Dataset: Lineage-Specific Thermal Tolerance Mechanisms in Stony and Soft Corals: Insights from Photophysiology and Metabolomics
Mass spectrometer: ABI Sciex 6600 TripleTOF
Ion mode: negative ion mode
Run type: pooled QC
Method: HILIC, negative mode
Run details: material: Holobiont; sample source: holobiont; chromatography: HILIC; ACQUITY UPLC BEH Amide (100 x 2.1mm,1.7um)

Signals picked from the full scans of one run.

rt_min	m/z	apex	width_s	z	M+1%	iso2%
3.08	664.373	8.8e3	4	-	-	-
3.08	434.265	7.4e3	4	-	-	-
3.08	283.264	5.2e3	47	-	-	-
3.08	243.017	4.8e3	4	-	-	-
3.08	565.358	3.4e3	3	-	-	-
3.09	71.014	3.3e4	3	-	-	-
3.09	213.025	2.9e4	3	1	20	-
3.09	655.516	2.6e4	3	1	48	-
3.09	652.368	2.2e4	3	1	43	-
3.09	1091.761	1.1e4	3	-	-	-
3.09	255.232	1.0e4	80	1	15	-
3.09	224.032	9.7e3	6	-	-	-
3.09	225.025	9.2e3	3	-	-	-
3.09	399.260	9.1e3	8	1	20	-
3.09	301.093	8.6e3	4	-	-	-
3.09	433.182	7.1e3	3	-	-	-
3.09	367.212	6.9e3	5	-	-	-
3.09	1078.714	6.2e3	2	-	-	-
3.09	522.390	5.9e3	3	-	-	-
3.09	386.991	5.2e3	3	-	-	-
3.09	226.028	5.2e3	3	-	-	-
3.09	134.047	5.0e3	7	-	-	-
3.09	600.330	4.8e3	3	-	-	-
3.09	302.151	2.5e3	4	-	-	-
3.09	688.294	2.4e3	4	-	-	-
3.09	317.032	2.3e3	10	-	-	-
3.10	309.031	3.7e4	3	1	13	43
3.10	190.054	1.8e4	3	-	-	-
3.10	578.379	1.5e4	3	-	-	-
3.10	336.050	1.5e4	3	-	-	-
3.10	413.275	1.3e4	10	1	26	-
3.10	462.223	1.3e4	9	1	35	-
3.10	687.506	1.0e4	3	1	45	-
3.10	506.323	9.1e3	4	-	-	-
3.10	371.015	8.9e3	3	-	-	-
3.10	507.351	7.5e3	3	-	-	-
3.10	355.039	7.4e3	3	-	-	-
3.10	708.359	6.9e3	3	-	-	-
3.10	603.350	6.7e3	5	1	41	-
3.10	473.224	5.6e3	4	-	-	-
3.10	672.315	3.7e3	4	-	-	-
3.10	606.411	3.5e3	3	-	-	-
3.10	659.372	3.2e3	6	1	62	-
3.10	342.166	3.1e3	3	-	-	-
3.10	702.342	2.8e3	3	-	-	-
3.10	449.250	2.5e3	11	-	-	-
3.10	226.995	2.5e3	6	-	-	-
3.10	457.301	2.1e3	4	-	-	-
3.11	528.308	2.2e4	3	-	-	-
3.11	1050.681	1.4e4	4	1	52	-
3.11	653.499	6.0e3	4	1	32	-
3.11	639.482	5.6e3	5	1	44	-
3.11	553.364	5.5e3	7	-	-	-
3.11	578.344	5.3e3	4	-	-	-
3.11	1136.838	5.2e3	3	-	-	-
3.11	576.330	4.9e3	4	1	28	-
3.11	276.062	4.4e3	4	-	-	-
3.11	622.319	4.0e3	3	-	-	-
3.11	435.247	3.9e3	4	-	-	-
3.11	783.511	3.2e3	2	-	-	-
3.11	1025.635	2.2e3	3	-	-	-
3.13	277.049	3.9e4	4	1	12	6
3.13	726.386	3.0e4	4	-	-	-
3.13	710.408	3.0e4	5	1	56	36
3.13	1077.780	2.7e4	3	-	-	-
3.13	650.397	1.3e4	4	1	30	-
3.13	276.995	1.1e4	3	1	22	-
3.13	524.276	1.0e4	5	1	28	-
3.13	423.286	9.5e3	4	1	18	-
3.13	151.014	9.1e3	3	-	-	-
3.13	1079.783	6.4e3	3	-	-	-
3.13	637.352	5.7e3	4	-	-	-
3.13	1039.683	5.1e3	4	1	44	39
3.13	551.380	4.9e3	6	-	-	-
3.13	250.038	4.7e3	3	-	-	-
3.13	638.401	4.6e3	4	-	-	-
3.13	1150.882	4.6e3	3	-	-	-
3.13	292.972	4.5e3	3	-	-	-
3.13	655.357	4.4e3	3	-	-	-
3.13	685.490	4.2e3	3	-	-	-
3.13	652.454	3.9e3	3	-	-	-
3.13	808.377	3.4e3	5	-	-	-
3.13	794.325	3.4e3	3	-	-	-
3.13	918.622	3.2e3	4	-	-	-
3.13	667.377	2.8e3	5	-	-	-
3.14	696.356	3.9e4	4	1	42	-
3.14	195.004	3.7e4	3	-	-	-
3.14	571.388	3.6e4	5	-	-	-
3.14	557.336	3.4e4	5	-	-	-
3.14	712.334	3.2e4	4	1	35	-
3.14	107.025	2.5e4	3	-	-	-
3.14	160.025	1.9e4	3	-	-	-
3.14	143.071	1.7e4	5	-	-	-
3.14	229.155	1.5e4	5	-	-	-
3.14	989.691	1.4e4	4	1	51	-
3.14	409.235	1.3e4	5	1	18	-
3.14	975.641	1.2e4	4	1	75	18
3.14	552.582	8.9e3	4	1	22	-
3.14	1061.713	8.2e3	3	1	61	-
3.14	537.329	5.3e3	5	-	-	-
